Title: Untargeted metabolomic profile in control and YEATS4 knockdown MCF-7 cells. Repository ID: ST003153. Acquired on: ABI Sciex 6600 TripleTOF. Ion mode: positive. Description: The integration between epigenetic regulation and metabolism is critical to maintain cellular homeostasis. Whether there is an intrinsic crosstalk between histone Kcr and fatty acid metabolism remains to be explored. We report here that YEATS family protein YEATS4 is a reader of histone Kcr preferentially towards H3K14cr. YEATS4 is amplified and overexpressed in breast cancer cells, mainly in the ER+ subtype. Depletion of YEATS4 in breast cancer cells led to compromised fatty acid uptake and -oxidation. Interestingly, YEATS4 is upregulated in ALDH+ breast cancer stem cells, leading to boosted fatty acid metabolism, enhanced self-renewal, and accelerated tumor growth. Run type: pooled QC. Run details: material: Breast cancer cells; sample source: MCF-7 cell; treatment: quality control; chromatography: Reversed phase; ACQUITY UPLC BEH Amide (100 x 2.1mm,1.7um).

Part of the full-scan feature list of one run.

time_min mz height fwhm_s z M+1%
2.72 525.392 2.6e4 5 - -
2.75 372.093 3.8e4 6 - -
2.76 522.376 2.0e5 4 1 29
2.76 510.374 2.1e4 5 1 32
2.79 496.361 7.4e5 4 1 22
2.79 508.359 1.7e4 6 1 26
2.81 146.122 7.2e4 3 1 7
2.82 494.344 1.8e5 4 1 23
2.82 550.409 2.5e4 3 1 32
2.84 482.344 9.4e4 5 1 23
2.85 524.393 1.1e5 3 1 24
2.86 522.379 2.3e5 3 1 26
2.86 480.329 1.2e5 4 1 22
2.86 277.128 1.9e4 3 1 14
2.87 468.329 2.1e5 3 1 21
2.90 376.205 1.8e4 3 1 21
2.91 496.362 5.7e5 3 1 21
2.91 454.312 5.8e4 4 1 20
2.91 625.546 2.4e4 4 1 40
2.91 627.560 1.8e4 3 1 35
2.92 623.529 3.1e4 3 1 39
2.93 494.345 1.4e5 3 1 20
2.93 549.510 1.8e4 3 1 34
2.93 599.529 1.7e4 3 1 39
2.93 452.295 1.5e4 3 1 22
2.95 482.346 6.8e4 4 1 22
2.97 354.160 2.8e4 4 1 19
2.98 468.329 1.4e5 3 1 21
2.98 480.329 7.7e4 4 1 21
2.98 575.528 3.7e4 3 1 35
2.98 577.542 1.8e4 3 1 37
2.99 110.069 3.8e5 3 1 5
2.99 185.104 1.3e5 3 1 8
2.99 82.072 2.6e4 3 - -
3.00 549.509 2.0e4 3 1 35
3.01 454.311 5.2e4 3 1 20
3.04 268.114 2.0e5 8 1 9
3.04 452.295 1.9e4 3 1 23
3.05 136.066 5.4e4 20 - -
3.05 284.110 2.9e4 8 1 11
3.05 288.228 2.0e4 4 1 15
3.08 144.070 1.7e4 3 - -
3.21 275.153 3.1e4 4 1 13
3.22 112.053 1.7e4 4 1 5
3.33 166.092 3.0e4 3 - -
3.33 295.140 3.0e4 3 1 14
3.33 317.123 1.5e4 3 1 15
3.39 137.051 5.8e5 5 1 4
3.39 260.196 3.0e5 3 1 12
3.39 269.099 1.0e5 6 1 11
3.40 291.082 1.7e5 6 1 10
3.40 559.174 1.3e5 4 1 22
3.40 307.056 8.7e4 6 1 11
3.41 327.154 2.2e4 6 - -
3.41 127.101 1.7e4 6 1 6
3.42 124.043 8.5e4 3 1 6
3.47 98.978 7.4e4 32 1 2
3.51 152.062 3.8e5 5 1 4
3.51 174.044 8.2e4 5 1 5
3.51 325.101 1.8e4 4 1 13
3.53 207.120 3.2e4 4 1 12
3.55 256.974 3.1e4 27 - -
3.55 140.006 1.8e4 33 - -
3.59 283.126 3.5e4 8 - -
3.60 272.195 1.6e4 4 1 15
3.61 265.115 5.3e4 7 - -
3.61 271.086 4.9e4 4 1 9
3.63 128.990 1.9e4 10 - -
3.63 170.018 1.9e4 12 1 6
3.67 200.054 4.3e5 4 1 8
3.67 154.048 3.9e5 4 1 7
3.67 118.068 2.3e4 4 - -
3.68 304.223 1.7e4 3 1 15
3.71 266.148 3.6e4 3 1 18
3.72 246.180 2.7e6 4 1 11
3.72 187.102 3.7e4 4 1 16
3.75 509.180 2.1e4 3 1 21
3.75 583.347 1.9e4 4 1 28
3.76 487.199 2.8e5 3 1 17
3.76 112.054 1.3e5 4 1 4
3.76 244.102 1.1e5 4 1 11
3.76 266.085 3.7e4 3 - -
3.79 173.135 3.9e4 4 1 8
3.87 244.164 3.3e4 4 - -
3.88 256.974 2.0e4 7 - -
3.92 166.092 1.2e6 4 1 7
3.92 103.057 2.3e5 4 1 7
3.92 369.126 1.4e5 4 1 20
3.92 149.064 4.5e4 3 1 11
3.92 204.040 3.0e4 6 - -
3.92 77.040 1.8e4 4 - -
3.92 572.160 1.7e4 4 - -
3.93 120.084 2.5e6 4 1 7
3.93 188.077 8.0e5 3 1 12
3.93 205.104 2.2e5 3 1 14
3.93 146.064 6.4e4 3 1 11
3.93 408.139 5.2e4 3 1 23
3.93 264.064 4.0e4 6 1 15
3.93 159.096 3.8e4 3 1 10
3.93 118.068 3.4e4 3 - -
3.93 131.053 3.2e4 4 - -
3.93 144.085 2.3e4 3 - -
3.93 107.052 1.9e4 4 1 11
3.93 132.084 1.8e4 3 1 11
3.93 79.056 1.6e4 4 - -
3.93 447.151 1.5e4 4 1 26
3.95 232.163 5.8e6 4 1 10
3.95 463.319 1.2e5 3 1 24
3.95 173.086 9.2e4 5 1 8
3.97 254.145 1.7e4 4 1 14
4.00 256.974 2.4e4 4 - -
4.05 132.107 6.0e5 4 1 5
4.05 86.099 4.9e5 4 1 5
4.05 301.155 1.9e5 4 1 11
4.05 244.089 1.1e5 4 1 7
4.05 230.079 7.5e4 7 1 9
4.05 335.141 2.5e4 10 1 17
4.05 135.125 2.5e4 4 - -
4.05 470.204 2.4e4 4 1 19
4.05 89.118 1.9e4 4 1 5
4.05 235.605 1.7e4 4 2 19
4.07 306.095 8.0e5 5 1 10
4.07 322.068 4.2e5 5 1 9
4.07 152.062 2.7e5 5 1 4
4.07 284.111 1.3e5 5 1 10
4.07 589.196 7.6e4 3 1 17
4.07 211.083 2.6e4 6 1 9
4.07 170.054 1.5e4 6 1 8
4.13 546.356 6.1e4 3 1 25
4.13 158.122 3.6e4 4 - -
4.18 223.116 2.5e4 3 1 16
4.19 256.974 2.1e4 9 1 7
4.22 243.192 2.5e4 3 1 10
4.23 86.099 5.0e5 3 1 4
4.23 132.106 3.9e5 3 1 6
4.23 301.155 2.0e5 3 1 9
4.23 230.078 7.7e4 9 - -
4.23 470.203 2.3e4 3 1 20
4.25 104.110 2.2e6 7 1 5
4.25 221.194 2.3e5 3 1 11
4.26 118.090 2.6e5 4 1 6
4.27 220.126 3.4e5 3 - -
4.27 242.108 3.9e4 3 - -
4.27 258.075 3.2e4 3 - -
4.27 202.114 2.0e4 3 1 14
4.32 212.081 4.1e4 4 1 10
4.33 316.119 1.7e4 3 1 13
4.34 218.148 4.9e6 4 1 9
4.34 159.070 8.4e4 4 1 11
4.34 321.251 5.9e4 3 1 22
4.34 435.287 4.7e4 3 - -
4.36 150.064 1.7e5 5 1 7
4.36 133.036 1.3e5 4 1 6
4.36 337.069 4.8e4 3 - -
4.36 248.035 4.7e4 4 1 7
4.36 319.113 4.1e4 5 - -
4.36 188.011 3.3e4 4 - -
4.46 98.978 1.2e5 13 - -
4.46 256.975 4.7e4 13 1 7
4.46 140.006 2.6e4 20 - -
4.49 198.095 5.8e4 3 1 8
4.59 414.015 5.6e4 4 1 11
4.59 288.995 4.8e4 4 1 6
4.59 163.974 4.7e4 5 - -
4.60 126.026 1.3e6 3 1 2
4.60 501.086 1.2e5 3 - -
4.60 251.046 1.1e5 3 1 6
4.60 626.108 9.8e4 3 1 16
4.60 108.014 7.1e4 3 - -
4.60 395.041 4.0e4 3 2 24
4.60 376.066 3.3e4 3 1 11
4.60 751.126 3.0e4 3 1 27
4.60 773.108 2.2e4 3 1 24
4.60 876.148 2.2e4 3 1 31
4.60 503.082 1.8e4 3 - -
4.63 165.061 6.1e5 4 1 6
4.63 119.053 1.3e5 4 - -
4.63 147.049 1.1e5 4 1 9
4.63 280.060 2.2e4 4 1 17
4.63 345.056 2.0e4 3 1 13
4.64 182.089 8.6e5 4 1 6
4.64 136.081 6.6e5 4 1 6
4.64 305.137 6.2e5 4 1 14
4.64 123.048 2.2e5 4 1 5
4.64 91.057 4.7e4 4 1 6
4.64 95.052 2.8e4 4 1 6
4.64 337.120 1.7e4 2 1 19
4.66 268.137 3.2e4 3 - -
4.66 113.003 3.0e4 3 - -
4.66 187.043 2.0e4 3 - -
4.66 216.062 1.6e4 9 - -
4.66 273.122 1.6e4 5 1 14
4.67 72.084 3.7e5 4 1 4
4.67 118.090 2.5e5 4 - -
4.67 285.087 7.8e4 3 - -
4.67 130.054 5.0e4 4 - -
4.67 349.085 3.2e4 3 1 14
4.67 297.051 1.6e4 3 1 12
4.68 241.088 9.6e4 3 1 8
4.68 219.106 5.5e4 3 - -
4.71 229.164 9.4e4 3 - -
4.75 241.163 1.3e5 5 1 13
4.77 204.131 5.6e6 5 1 7
4.77 407.253 1.0e5 3 1 27
4.77 144.106 1.7e4 5 - -
4.78 145.054 7.4e4 5 1 9
4.78 85.030 3.4e4 5 - -
4.79 262.174 5.2e4 4 1 17
4.82 188.080 8.9e4 8 1 10
4.82 309.150 7.8e4 7 1 18
4.85 269.091 8.2e4 3 1 9
4.85 384.160 6.3e4 3 1 17
4.85 214.047 2.9e4 5 - -
4.85 368.180 1.6e4 3 1 28
4.86 116.074 1.4e6 7 1 4
4.86 70.067 7.0e5 7 1 4
4.89 189.093 3.8e4 3 - -
4.89 130.053 1.7e4 3 - -
4.90 157.102 1.7e4 3 1 7
4.94 120.105 2.5e4 11 1 7
5.02 232.850 1.6e4 10 - -
5.03 191.988 2.6e4 5 - -
5.03 412.780 1.6e4 7 1 6
5.05 194.004 1.6e4 5 - -
5.06 176.881 6.3e5 7 1 1
5.06 234.926 2.4e5 4 1 4
5.06 136.944 2.2e5 5 1 2
5.06 332.906 9.2e4 4 1 7
5.06 290.894 5.8e4 4 - -
5.06 372.844 4.2e4 4 1 6
5.06 192.913 3.9e4 5 - -
5.06 470.824 3.3e4 4 1 8
5.06 330.830 2.9e4 7 1 4
5.06 568.806 2.3e4 4 1 11
5.06 274.861 1.6e4 7 - -
5.06 528.869 1.6e4 4 1 14
5.07 94.932 3.2e4 9 - -
5.08 693.302 4.4e4 3 1 27
5.09 314.800 3.0e4 10 1 3
5.15 124.091 2.3e4 8 1 7
5.17 120.106 2.2e4 19 - -
5.18 161.098 3.4e4 4 1 6
5.18 516.335 2.6e4 3 1 19
5.19 117.070 3.7e4 4 - -
5.22 70.067 3.6e4 14 - -
5.23 116.074 6.8e4 15 - -
5.24 72.083 1.6e4 13 1 4
5.25 131.122 5.1e4 5 1 6
5.25 114.095 4.6e4 7 1 5
5.29 417.264 2.4e5 3 1 16
5.29 187.114 8.5e4 4 - -
5.33 170.123 4.9e4 4 1 9
5.38 110.031 3.0e4 3 - -
5.39 351.083 4.7e4 4 - -
5.39 86.062 2.3e4 3 - -
5.42 90.057 1.7e5 6 - -
5.42 203.146 6.8e4 4 - -
5.44 132.081 3.9e6 5 1 4
5.44 263.156 8.3e4 5 1 11
5.44 154.063 2.1e4 6 - -
5.45 247.067 1.1e5 2 1 8
5.45 114.069 3.3e4 5 - -
5.45 173.027 2.5e4 2 - -
5.45 170.038 2.5e4 5 1 5
5.48 120.069 3.3e5 3 - -
5.48 136.052 2.1e4 3 - -
5.49 74.062 1.7e5 3 1 3
5.49 102.058 1.2e5 3 1 6
5.49 188.109 4.4e4 3 - -
5.51 305.083 1.2e5 3 1 8
5.52 164.035 3.8e5 3 1 4
5.52 162.118 1.9e5 4 1 6
5.52 352.011 5.5e4 3 - -
5.52 387.088 4.2e4 3 - -
5.52 268.025 3.7e4 3 - -
5.52 357.076 2.2e4 3 - -
5.52 246.042 2.2e4 4 - -
5.52 234.926 2.1e4 4 - -
5.54 328.049 9.6e4 5 1 8
5.54 134.023 4.9e4 6 - -
5.55 184.100 1.1e5 5 1 8
5.55 298.036 5.3e4 8 1 9
5.55 492.060 1.9e4 7 - -
5.55 125.024 1.6e4 5 - -
5.56 226.997 1.5e5 7 - -
5.56 574.069 2.2e4 6 1 19
5.56 544.056 1.8e4 6 1 18
5.59 269.010 2.2e6 6 1 5
5.59 187.002 9.8e5 7 1 4
5.59 515.030 6.0e5 4 1 11
5.59 433.023 5.5e5 5 1 10
5.59 597.036 3.3e5 4 1 15
5.59 538.992 3.1e5 6 1 11
5.59 620.999 2.7e5 5 1 13
5.59 679.043 2.4e5 4 1 17
5.59 703.006 2.4e5 5 1 14
5.59 456.985 2.3e5 6 1 9
5.59 785.013 1.9e5 4 1 18
5.59 351.016 1.5e5 6 - -
5.59 761.050 1.5e5 4 1 23
5.59 867.019 1.3e5 4 1 21
5.59 843.058 1.2e5 4 1 24
5.59 949.026 9.0e4 4 1 24
5.59 726.968 8.5e4 6 1 18
5.59 925.063 6.8e4 4 1 32
5.59 890.981 5.9e4 5 1 22
5.59 568.014 5.7e4 4 2 35
5.59 1031.033 4.8e4 4 1 29
5.59 579.994 4.8e4 4 1 14
5.59 1007.070 4.7e4 4 1 33
5.59 972.987 4.5e4 4 1 25
5.59 673.984 3.8e4 4 1 22
5.59 662.001 3.8e4 4 2 42
5.59 650.022 3.8e4 4 2 42
5.59 632.979 3.6e4 4 1 13
5.59 550.972 3.5e4 4 2 33
5.59 755.991 3.4e4 4 1 14
5.59 714.986 3.2e4 4 1 16
5.59 609.017 3.1e4 4 2 47
5.59 1054.995 3.0e4 4 1 26
5.59 509.969 3.0e4 6 1 14
5.59 744.008 3.0e4 4 2 46
5.59 732.030 2.9e4 4 1 25
5.59 691.024 2.8e4 4 2 43
5.59 527.010 2.6e4 4 2 40
5.59 497.986 2.5e4 4 2 36
5.59 837.996 2.4e4 4 1 23
5.59 796.993 2.3e4 4 1 23
5.59 767.970 2.2e4 4 1 23
5.59 1089.076 2.2e4 4 1 40
5.59 1113.038 2.1e4 4 1 42
5.59 826.016 2.0e4 4 2 58
5.59 879.001 2.0e4 4 1 22
5.59 1137.002 2.0e4 4 1 32
5.59 920.006 1.9e4 4 1 24
5.59 814.036 1.8e4 4 2 55
5.59 849.978 1.7e4 4 2 60
5.59 473.015 1.6e4 6 - -
5.59 773.028 1.6e4 4 2 63
5.59 621.499 1.5e4 4 - -
5.60 292.971 3.0e5 7 1 6
5.60 104.995 2.1e5 7 1 3
5.60 374.978 1.7e5 7 1 8
5.60 644.961 9.4e4 6 1 12
5.60 808.974 9.1e4 6 1 17
5.60 562.953 7.0e4 7 1 11
5.60 591.976 3.7e4 4 1 12
5.60 685.964 3.0e4 4 1 17
5.60 603.957 2.4e4 5 1 16
5.60 521.950 1.8e4 6 2 32
5.60 861.957 1.8e4 4 1 21
5.60 660.993 1.7e4 6 - -
5.60 738.948 1.7e4 6 1 21
5.60 914.942 1.6e4 6 1 25
5.61 480.946 5.6e4 7 1 10
5.61 144.989 5.5e4 7 - -
5.61 496.978 3.8e4 7 - -
5.61 578.985 3.1e4 7 - -
5.61 832.937 2.6e4 6 1 26
5.61 414.972 2.6e4 7 - -
5.61 750.929 2.0e4 6 1 21
5.61 335.108 1.9e4 3 - -
5.62 250.958 6.6e4 9 1 4
5.62 332.965 4.7e4 8 1 7
5.62 398.940 4.7e4 7 1 9
5.62 316.933 4.0e4 9 - -
5.62 668.922 2.1e4 7 1 17
5.62 586.915 1.9e4 6 - -
5.63 128.958 4.7e5 10 1 1
5.64 284.020 5.5e4 3 - -
5.64 234.926 3.6e4 4 - -
5.64 274.922 1.6e4 4 - -
5.66 120.007 6.3e4 3 - -
5.66 307.983 2.8e4 3 - -
5.66 242.007 2.2e4 3 - -
5.66 265.971 2.2e4 4 - -
5.67 639.771 1.7e4 4 2 56
5.67 628.779 1.6e4 3 2 59
5.68 162.119 4.3e5 8 1 6
5.68 122.076 1.0e5 9 1 6
5.68 634.358 6.3e4 5 1 30
5.70 144.053 4.5e4 9 1 6
5.71 265.123 2.5e5 10 1 11
5.71 156.081 1.8e4 7 1 9
5.72 132.081 1.7e4 8 1 5
5.76 244.138 2.5e4 3 1 9
5.77 170.099 9.0e4 8 1 8
5.77 148.048 5.3e4 4 - -
5.77 124.091 5.1e4 9 1 6
5.77 129.070 2.7e4 7 - -
5.77 120.069 2.6e4 8 1 7
5.77 74.062 2.0e4 7 1 4
5.77 949.386 1.6e4 3 1 41
5.79 217.137 1.8e4 3 - -
5.79 219.141 1.6e4 3 - -
5.80 229.163 5.6e4 4 - -
5.82 191.047 9.5e4 6 - -
5.82 527.165 7.0e4 5 1 15
5.82 359.105 4.8e4 6 1 11
5.83 130.055 2.0e6 4 1 4
